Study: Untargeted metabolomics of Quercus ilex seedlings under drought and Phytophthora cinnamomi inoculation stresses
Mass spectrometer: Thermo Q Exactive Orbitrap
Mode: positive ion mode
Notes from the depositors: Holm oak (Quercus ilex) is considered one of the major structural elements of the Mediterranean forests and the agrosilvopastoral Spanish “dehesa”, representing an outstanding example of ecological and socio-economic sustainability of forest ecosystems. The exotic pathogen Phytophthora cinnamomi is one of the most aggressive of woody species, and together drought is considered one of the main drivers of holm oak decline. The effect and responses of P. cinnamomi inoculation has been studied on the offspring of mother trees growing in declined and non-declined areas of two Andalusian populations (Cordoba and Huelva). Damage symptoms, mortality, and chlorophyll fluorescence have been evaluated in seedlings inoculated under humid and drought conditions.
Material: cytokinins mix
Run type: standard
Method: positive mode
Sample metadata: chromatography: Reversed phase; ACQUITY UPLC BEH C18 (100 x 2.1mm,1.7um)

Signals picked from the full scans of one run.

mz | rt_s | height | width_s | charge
144.947 | 58 | 7.9e4 | 6 | -
150.964 | 59 | 3.0e5 | 71 | -
157.122 | 59 | 1.4e5 | 221 | -
151.965 | 59 | 1.2e5 | 77 | -
273.167 | 59 | 1.1e5 | 81 | -
120.981 | 60 | 1.3e6 | 24 | -
148.976 | 60 | 6.3e5 | 211 | -
213.941 | 60 | 3.1e5 | 127 | -
176.091 | 60 | 1.4e5 | 151 | -
225.148 | 60 | 1.0e5 | 72 | -
122.060 | 60 | 7.3e4 | 5 | -
176.961 | 61 | 2.5e5 | 106 | -
132.998 | 61 | 1.7e5 | 33 | -
147.044 | 61 | 1.5e5 | 222 | -
202.980 | 61 | 9.8e4 | 17 | -
256.940 | 61 | 7.3e4 | 4 | -
130.965 | 62 | 5.2e5 | 33 | -
99.969 | 62 | 1.8e5 | 237 | -
74.068 | 62 | 1.3e5 | 108 | -
174.112 | 62 | 8.6e4 | 5 | -
126.971 | 62 | 6.5e5 | 143 | -
142.966 | 62 | 3.8e5 | 142 | -
251.185 | 63 | 1.5e5 | 170 | -
100.957 | 63 | 1.1e5 | 81 | -
162.973 | 64 | 9.7e4 | 14 | -
205.122 | 64 | 9.2e4 | 25 | -
86.060 | 65 | 1.2e5 | 170 | -
191.055 | 65 | 9.5e4 | 10 | -
160.960 | 65 | 8.2e4 | 14 | -
103.131 | 66 | 9.6e4 | 12 | -
130.008 | 67 | 1.4e5 | 47 | -
180.034 | 67 | 1.4e5 | 121 | -
171.138 | 67 | 9.7e4 | 8 | -
171.028 | 67 | 2.7e5 | 6 | -
173.977 | 67 | 2.3e5 | 121 | -
236.957 | 67 | 1.5e5 | 72 | -
168.997 | 67 | 1.4e5 | 135 | -
183.029 | 67 | 9.2e4 | 14 | -
416.872 | 67 | 8.0e4 | 6 | -
72.081 | 68 | 9.0e4 | 30 | -
128.019 | 69 | 2.9e5 | 151 | -
110.008 | 69 | 1.4e5 | 226 | -
209.927 | 69 | 9.4e4 | 26 | -
268.104 | 70 | 1.8e5 | 8 | -
215.125 | 70 | 8.4e4 | 4 | -
127.075 | 71 | 2.0e5 | 82 | -
199.169 | 71 | 1.0e5 | 48 | -
259.147 | 72 | 1.1e5 | 167 | -
193.086 | 72 | 1.0e5 | 5 | -
171.028 | 72 | 2.5e5 | 4 | -
163.984 | 72 | 1.5e5 | 15 | -
114.055 | 73 | 1.1e5 | 28 | -
307.904 | 73 | 9.9e4 | 18 | -
158.972 | 74 | 1.0e5 | 36 | -
184.026 | 74 | 9.7e4 | 11 | -
103.075 | 74 | 8.7e4 | 19 | -
223.979 | 75 | 3.7e5 | 7 | -
107.052 | 75 | 1.6e5 | 7 | -
209.964 | 76 | 1.2e5 | 4 | -
263.992 | 76 | 9.3e4 | 4 | -
178.996 | 76 | 7.8e4 | 7 | -
102.055 | 76 | 9.0e4 | 18 | -
130.965 | 77 | 4.5e5 | 10 | -
127.050 | 77 | 1.0e5 | 35 | -
219.135 | 78 | 1.1e5 | 11 | -
186.012 | 78 | 1.1e5 | 157 | -
327.904 | 79 | 1.0e5 | 6 | -
167.031 | 79 | 8.6e4 | 7 | -
228.232 | 80 | 7.7e4 | 12 | -
127.035 | 81 | 1.0e5 | 7 | -
133.101 | 81 | 1.1e5 | 146 | -
543.803 | 81 | 9.7e4 | 14 | -
88.952 | 81 | 8.5e4 | 20 | -
161.010 | 82 | 2.7e5 | 159 | -
98.988 | 82 | 2.6e5 | 7 | -
196.008 | 82 | 8.2e4 | 11 | -
307.904 | 83 | 1.2e5 | 69 | -
149.060 | 83 | 8.4e4 | 15 | -
136.062 | 84 | 1.1e5 | 41 | -
130.965 | 85 | 4.3e5 | 4 | -
163.971 | 85 | 1.6e5 | 13 | -
327.849 | 85 | 1.0e5 | 47 | -
171.138 | 85 | 9.6e4 | 16 | -
178.122 | 86 | 3.2e5 | 21 | -
173.961 | 86 | 7.4e4 | 7 | -
174.975 | 86 | 8.1e4 | 16 | -
163.983 | 88 | 1.7e5 | 9 | -
223.998 | 88 | 1.0e5 | 4 | -
234.907 | 88 | 8.6e4 | 5 | -
543.803 | 88 | 8.3e4 | 4 | -
188.008 | 88 | 8.0e4 | 7 | -
107.028 | 88 | 7.4e4 | 9 | -
112.039 | 89 | 1.2e5 | 121 | -
199.169 | 89 | 1.0e5 | 35 | -
158.972 | 89 | 8.9e4 | 18 | -
167.032 | 89 | 8.6e4 | 13 | -
107.971 | 90 | 1.1e5 | 34 | -
204.008 | 90 | 9.1e4 | 49 | -
174.989 | 90 | 9.0e4 | 14 | -
170.990 | 90 | 8.5e4 | 17 | -
160.960 | 90 | 7.7e4 | 21 | -
114.055 | 90 | 1.1e5 | 14 | -
139.039 | 91 | 8.7e5 | 158 | -
171.029 | 91 | 2.4e5 | 15 | -
158.027 | 91 | 9.9e4 | 61 | -
145.997 | 91 | 9.7e4 | 25 | -
95.085 | 92 | 1.0e5 | 86 | -
193.086 | 92 | 9.3e4 | 12 | -
268.966 | 93 | 9.7e4 | 35 | -
88.952 | 93 | 9.4e4 | 15 | -
291.086 | 93 | 7.8e4 | 15 | -
225.943 | 93 | 7.7e4 | 7 | -
132.102 | 94 | 9.5e4 | 12 | -
143.143 | 94 | 8.3e4 | 6 | -
88.968 | 95 | 1.1e5 | 28 | -
157.083 | 95 | 9.2e4 | 16 | -
111.055 | 95 | 8.3e4 | 9 | -
188.008 | 95 | 8.2e4 | 9 | -
173.045 | 95 | 1.0e5 | 7 | -
232.935 | 95 | 9.7e4 | 30 | -
120.044 | 95 | 8.6e4 | 11 | -
171.138 | 96 | 9.1e4 | 12 | -
257.247 | 97 | 9.4e4 | 13 | -
223.997 | 97 | 9.3e4 | 7 | -
181.086 | 98 | 9.0e4 | 28 | -
230.102 | 98 | 8.3e4 | 7 | -
101.964 | 98 | 7.4e4 | 8 | -
131.049 | 99 | 8.3e4 | 3 | -
97.065 | 99 | 1.2e5 | 164 | -
163.971 | 100 | 1.9e5 | 19 | -
149.096 | 100 | 1.2e5 | 165 | -
185.937 | 100 | 7.5e4 | 5 | -
184.929 | 100 | 7.4e4 | 7 | -
171.028 | 102 | 2.0e5 | 8 | -
137.025 | 102 | 1.0e5 | 33 | -
100.076 | 102 | 8.1e4 | 5 | -
164.093 | 103 | 6.0e5 | 16 | -
141.983 | 103 | 1.3e5 | 155 | -
174.989 | 103 | 1.1e5 | 18 | -
197.042 | 103 | 8.3e4 | 7 | -
173.961 | 103 | 8.1e4 | 17 | -
275.933 | 104 | 8.2e4 | 7 | -
127.035 | 104 | 7.6e4 | 10 | -
114.055 | 104 | 9.7e4 | 26 | -
103.075 | 104 | 9.5e4 | 26 | -
225.943 | 104 | 8.4e4 | 4 | -
193.159 | 104 | 8.4e4 | 9 | -
122.060 | 104 | 8.0e4 | 7 | -
105.971 | 105 | 4.0e5 | 217 | -
73.945 | 105 | 8.2e4 | 9 | -
122.096 | 105 | 7.7e4 | 7 | -
179.992 | 106 | 3.5e5 | 210 | -
249.872 | 106 | 8.3e4 | 16 | -
187.126 | 106 | 7.9e4 | 9 | -
171.028 | 107 | 1.9e5 | 5 | -
279.910 | 107 | 1.8e5 | 157 | -
153.948 | 107 | 8.5e4 | 6 | -
195.930 | 108 | 1.8e5 | 152 | -
158.977 | 108 | 8.3e4 | 5 | -
134.035 | 109 | 7.9e4 | 7 | -
191.055 | 109 | 9.9e4 | 39 | -
107.028 | 109 | 7.9e4 | 10 | -
171.028 | 110 | 1.9e5 | 8 | -
136.062 | 110 | 9.4e4 | 5 | -
183.029 | 110 | 9.2e4 | 9 | -
163.987 | 111 | 1.3e5 | 21 | -
158.027 | 111 | 9.1e4 | 26 | -
131.049 | 111 | 7.7e4 | 6 | -
206.102 | 113 | 1.7e5 | 71 | -
182.991 | 113 | 1.7e5 | 114 | -
171.065 | 113 | 1.7e5 | 152 | -
163.983 | 113 | 1.6e5 | 43 | -
267.170 | 113 | 1.2e5 | 33 | -
158.972 | 113 | 9.1e4 | 8 | -
181.122 | 113 | 8.2e4 | 7 | -
188.008 | 113 | 7.3e4 | 7 | -
245.128 | 114 | 1.2e5 | 168 | -
216.995 | 114 | 9.7e4 | 16 | -
127.075 | 115 | 2.1e5 | 8 | -
76.039 | 115 | 8.9e4 | 42 | -
153.992 | 116 | 3.4e5 | 173 | -
129.955 | 117 | 1.2e5 | 155 | -
215.937 | 117 | 1.1e5 | 53 | -
107.001 | 117 | 1.0e5 | 7 | -
218.920 | 117 | 8.8e4 | 18 | -
181.978 | 117 | 7.9e4 | 7 | -
126.055 | 118 | 1.9e5 | 323 | -
209.927 | 118 | 1.1e5 | 61 | -
132.102 | 118 | 8.6e4 | 13 | -
187.126 | 118 | 8.3e4 | 7 | -
148.097 | 118 | 1.2e5 | 98 | -
239.149 | 118 | 1.1e5 | 95 | -
174.975 | 118 | 1.0e5 | 24 | -
111.055 | 118 | 9.5e4 | 8 | -
99.988 | 118 | 9.0e4 | 6 | -
223.997 | 118 | 8.7e4 | 20 | -
151.005 | 118 | 8.7e4 | 15 | -
171.921 | 118 | 8.4e4 | 7 | -
171.138 | 118 | 8.4e4 | 21 | -
149.059 | 119 | 9.1e4 | 39 | -
